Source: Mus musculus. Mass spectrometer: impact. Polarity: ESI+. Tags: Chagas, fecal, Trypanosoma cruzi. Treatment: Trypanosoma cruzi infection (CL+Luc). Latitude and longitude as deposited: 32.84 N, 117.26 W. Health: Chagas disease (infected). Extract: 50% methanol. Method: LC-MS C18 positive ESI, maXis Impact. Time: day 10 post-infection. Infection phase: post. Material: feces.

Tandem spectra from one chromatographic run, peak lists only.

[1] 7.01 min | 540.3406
High: 540.340
Mid: 504.331 504.835
Low: 103.081 117.097 121.110 131.076 132.079 181.088 201.102 223.135 242.290 259.139 485.260 504.757 505.334 505.838 509.318

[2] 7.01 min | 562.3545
High: 562.354
Mid: 526.343 526.845
Low: 103.082 131.077 194.110 201.100 230.120 259.142 367.338 527.340

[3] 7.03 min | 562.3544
High: 562.354
Mid: 526.342 526.847
Low: 103.081 117.097 121.109 131.076 132.081 149.139 201.103 230.120 259.141 367.338 405.215 491.298 527.343 527.845 559.359

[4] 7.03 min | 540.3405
High: 540.341
Mid: 504.329 504.829
Low: 89.067 103.084 117.098 131.077 132.080 147.123 175.136 201.100 230.122 247.158 259.141 487.331 491.299 505.335

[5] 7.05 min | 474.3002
High: 474.301
Mid: 165.097 438.292 438.793
Low: 133.108 139.029 147.123 152.035 153.071 181.087 189.094 201.012 201.102 203.111 230.126 259.143 403.238 439.292

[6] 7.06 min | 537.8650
High: 504.329 504.831
Mid: 131.075 181.086 184.081 201.100 505.338 535.281 536.308
Low: 117.097 303.139 511.337

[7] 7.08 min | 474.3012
High: 474.302
Mid: 165.096 438.292 438.794
Low: 109.106 131.077 139.031 147.123 166.100 174.100 181.084 201.099 205.128 219.929 230.122 259.142 288.158 439.295

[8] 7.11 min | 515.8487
High: 482.315 482.823 513.341
Mid: 117.097 175.142 317.160 371.247 375.203 433.243 447.292 489.324 489.816 492.306 495.334 514.311

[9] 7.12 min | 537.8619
High: 117.099 497.361 504.327 511.337 511.842 535.315
Mid: 117.060 131.075 175.139 184.078 303.139 361.186 419.232 420.232 493.324 504.829 505.330 536.299

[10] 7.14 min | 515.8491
High: 433.240 482.311 489.329 513.350
Mid: 131.077 251.036 313.203 434.254 514.288 514.347

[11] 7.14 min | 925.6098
High: 922.010 925.607
Mid: 923.013
Low: 924.012

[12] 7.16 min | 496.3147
High: 496.314
Low: 116.076 117.098 151.081 155.017 173.026 184.078 389.222 447.255 448.257 460.303 460.808 461.305 467.310 467.811

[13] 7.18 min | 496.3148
High: 496.314
Low: 86.104 95.091 98.988 117.057 131.072 155.018 184.077 313.207 322.168 331.179 389.214 447.258 467.315 467.815 493.298 494.300 494.351

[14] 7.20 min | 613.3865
High: 613.388
Mid: 131.076 577.377 577.880
Low: 99.089 103.083 142.943 189.116 195.127 201.103 230.122 259.141 342.199 441.341 548.355 578.382 578.883 579.384

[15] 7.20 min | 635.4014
High: 635.401
Mid: 131.076 599.393 599.893
Low: 103.082 115.080 117.097 133.092 259.142 339.221 353.205 357.234 375.246 600.393 600.896 632.462 633.398 633.448

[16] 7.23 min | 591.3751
High: 591.375
Mid: 131.076 555.364 555.868
Low: 103.084 137.063 175.141 181.085 201.099 230.132 247.165 259.137 357.234 385.223 403.227 555.238 556.368 589.369

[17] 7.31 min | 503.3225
High: 503.321
Mid: 467.311 467.813 501.351
Low: 131.076 181.084 201.100 230.121 362.242 461.271 468.314 500.346

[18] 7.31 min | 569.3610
High: 569.361
Low: 87.051 103.047 117.096 131.076 157.127 175.135 205.110 242.287 313.200 361.181 419.227 477.267 533.350 533.857 534.353 540.354 541.367

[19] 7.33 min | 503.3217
High: 467.312 503.322
Mid: 467.813
Low: 131.078 194.111 201.103 403.228 468.315 500.332 501.348

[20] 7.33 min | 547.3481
High: 547.348
Low: 87.051 104.114 117.099 131.076 175.139 184.076 236.079 255.158 375.203 433.245 487.285 511.337 511.840 512.333 518.343 523.332 545.360

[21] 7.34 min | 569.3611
High: 569.361
Low: 103.046 117.096 131.078 142.944 157.129 175.139 255.162 313.199 361.186 419.224 477.264 533.352 533.849 534.354 535.315 540.360 540.852

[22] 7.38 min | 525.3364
High: 184.078 525.335
Mid: 104.113
Low: 117.098 185.081 455.342 489.328 496.333

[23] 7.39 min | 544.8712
High: 117.097 487.285 511.339 511.841
Mid: 131.075 175.132 317.159 341.313 375.198 447.290 488.287 491.282 518.353 518.844 523.339 524.338 541.338 543.327

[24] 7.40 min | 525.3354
High: 184.078 525.335
Mid: 104.113
Low: 125.007 185.083 389.216 489.323 496.330 496.829 506.357

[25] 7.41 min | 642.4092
High: 642.407
Mid: 131.077 165.097 469.366 606.397 606.902
Low: 103.083 132.079 189.118 199.028 259.139 327.178 443.270 470.371 557.287 607.397 607.453 607.906

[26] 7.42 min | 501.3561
High: 501.358
Mid: 467.313 467.809 499.328 499.379
Low: 131.077 498.322 498.368

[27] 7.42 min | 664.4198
High: 664.422
Mid: 131.076 628.411 628.909
Low: 89.064 103.082 117.098 175.138 230.123 346.281 385.220 443.262 626.449 629.420 661.460 662.465

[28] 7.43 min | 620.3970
High: 620.395
Mid: 131.076 584.386 584.888
Low: 103.081 117.096 132.082 175.137 259.143 327.180 385.226 585.386 585.884 617.392 617.439 618.438 618.867

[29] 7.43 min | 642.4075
High: 642.406
Mid: 131.076 165.096 469.367 606.400 606.898
Low: 117.097 166.100 199.026 279.235 341.129 375.238 429.379 470.372 607.401 607.907 639.375 640.412

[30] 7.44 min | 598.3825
High: 598.382
Mid: 131.076 562.368 562.874
Low: 103.082 117.097 132.082 175.138 189.119 201.101 230.121 259.142 279.231 563.373 563.876 595.378

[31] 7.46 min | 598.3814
High: 598.381
Mid: 131.076 562.370 562.874
Low: 95.093 103.081 109.105 117.098 133.092 201.100 230.122 345.189 385.228 563.374 563.875 569.379 594.847 595.398

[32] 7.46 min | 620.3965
High: 620.394
Mid: 131.076 584.385 584.886
Low: 103.045 103.081 117.096 175.139 189.118 259.142 305.205 353.202 371.209 585.388 585.887 617.371 618.350 618.434

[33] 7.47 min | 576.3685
High: 576.369
Mid: 540.356 540.860
Low: 117.098 131.077 175.137 230.123 327.181 461.274 518.669 540.307 541.368 547.361 573.361

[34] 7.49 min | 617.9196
High: 131.075 584.383 584.886
Mid: 87.051 89.067 117.095 233.177 371.215 463.253 585.388 591.389 614.413 615.381 616.366

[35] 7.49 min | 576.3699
High: 576.369
Mid: 540.358 540.858
Low: 87.053 103.048 117.096 131.075 175.140 375.197 516.857 541.366 573.357

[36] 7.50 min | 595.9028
High: 562.372 562.876
Mid: 59.059 81.077 103.047 103.082 117.098 131.078 175.140 233.177 419.233 457.328 477.269 525.342 563.378 569.383 569.876 594.288

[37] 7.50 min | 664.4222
High: 664.420
Low: 117.099 131.078 157.108 175.138 319.146 346.273 551.304 609.349 628.403 628.879 629.415 635.425 635.924 636.413 661.459 662.412 662.469

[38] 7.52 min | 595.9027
High: 117.096 175.138 562.375 562.879 569.382
Mid: 131.077 151.082 233.178 361.183 389.254 419.223 525.347 535.311 563.372 569.886 592.387 593.345 594.284

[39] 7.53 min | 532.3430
High: 532.345
Mid: 496.332 496.837
Low: 131.076 175.138 223.131 461.279 496.775 497.339 505.335

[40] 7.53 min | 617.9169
High: 117.097 131.077 584.382
Mid: 157.128 163.103 175.135 233.182 313.201 347.173 405.208 447.296 579.337 584.888 591.396 591.893 592.398 614.908 616.346

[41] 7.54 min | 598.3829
High: 598.383
Low: 103.045 117.098 157.130 175.142 303.148 361.188 419.225 477.265 535.312 562.370 562.881 569.377 569.884 593.350 595.464 596.328 596.453

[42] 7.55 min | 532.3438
High: 532.342
Mid: 496.334 496.834
Low: 131.078 497.337

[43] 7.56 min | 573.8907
High: 117.097 175.139 433.245 540.357 547.366
Mid: 103.047 131.077 133.093 235.214 276.070 294.120 313.202 491.286 540.859 547.874 549.327 571.403 572.344

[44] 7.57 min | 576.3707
High: 576.369
Low: 103.046 115.082 117.096 131.078 175.138 276.060 317.160 371.240 375.205 389.254 433.244 491.289 540.365 540.858 547.365 547.863 549.332

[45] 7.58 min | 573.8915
High: 117.098 175.139 233.182 276.067 375.197 433.239 491.281 540.364 540.864 547.362 549.333
Mid: 103.044 115.083 131.073 214.087 235.212 570.378 571.317

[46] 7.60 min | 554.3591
High: 554.356
Low: 117.098 131.081 157.127 175.136 371.214 389.216 518.344 518.850 519.343 525.344 525.861

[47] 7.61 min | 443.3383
High: 443.336
Mid: 95.093 107.092 119.091 133.108
Low: 109.106 121.107 123.123 135.123 137.137 145.108 147.123 161.136 163.152 165.095 203.184 215.187 257.233

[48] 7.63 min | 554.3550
High: 554.356
Low: 99.088 117.096 131.078 142.942 175.097 331.175 389.219 429.245 447.262 505.302 518.348 525.355 525.847 526.353

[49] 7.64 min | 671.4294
High: 671.429
Mid: 131.076 635.421
Low: 117.097 132.079 259.144 279.230 403.228 635.919 636.422

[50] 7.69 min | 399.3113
High: 399.312
Mid: 337.209
Low: 123.051 201.172 215.188 217.056 319.200 338.214 397.229

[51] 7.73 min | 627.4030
High: 627.402
Low: 103.046 117.098 131.075 175.137 303.144 317.181 335.193 361.186 389.247 419.228 477.268 535.314 591.389 591.895 593.350 598.403 598.901

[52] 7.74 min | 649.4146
High: 649.417
Mid: 335.258
Low: 99.087 103.046 117.097 131.076 157.107 157.128 175.138 186.128 233.178 336.261 347.171 471.384 579.334 620.411 637.377 647.418

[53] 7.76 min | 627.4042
High: 627.403
Low: 99.088 103.046 117.096 175.139 233.179 313.199 317.186 335.193 361.190 419.227 477.269 535.311 591.392 593.350 598.397 598.902 599.406

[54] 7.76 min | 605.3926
High: 605.390
Low: 87.052 117.097 165.096 175.138 317.163 375.201 376.209 389.249 433.240 491.286 549.326 569.388 569.886 570.381 576.389 576.892 603.401

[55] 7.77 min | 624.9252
High: 117.097 175.138 419.229 598.403 598.899 621.417 622.026
Mid: 99.087 103.043 131.074 361.187 389.257 447.286 477.266 591.898 593.350 621.934 622.414

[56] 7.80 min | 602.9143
High: 117.098 313.201 433.240 576.387 599.405
Mid: 87.049 103.045 157.107 165.097 175.135 317.160 375.202 491.284 547.368 569.382 569.886 599.910 601.369

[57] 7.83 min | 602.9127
High: 103.046 117.098 165.097 175.139 375.205 542.688 549.326 576.384
Mid: 157.105 157.128 389.259 491.282 543.020 576.888 599.391 601.380

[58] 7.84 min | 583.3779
High: 583.377
Low: 117.061 117.096 131.074 157.107 157.128 175.139 331.212 371.246 389.219 447.257 505.294 547.366 554.374 554.876 555.378 563.340 563.377

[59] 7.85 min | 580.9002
High: 117.097 175.137 233.179 554.376 554.880
Mid: 131.076 175.099 255.158 313.203 339.296 389.215 447.261 506.298 547.877 549.004 555.382 578.379 579.342

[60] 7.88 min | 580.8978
High: 117.097 389.221 554.372
Mid: 115.083 117.061 313.199 331.176 389.257 447.259 447.300 505.302 547.369 554.868 563.335 577.400 577.895
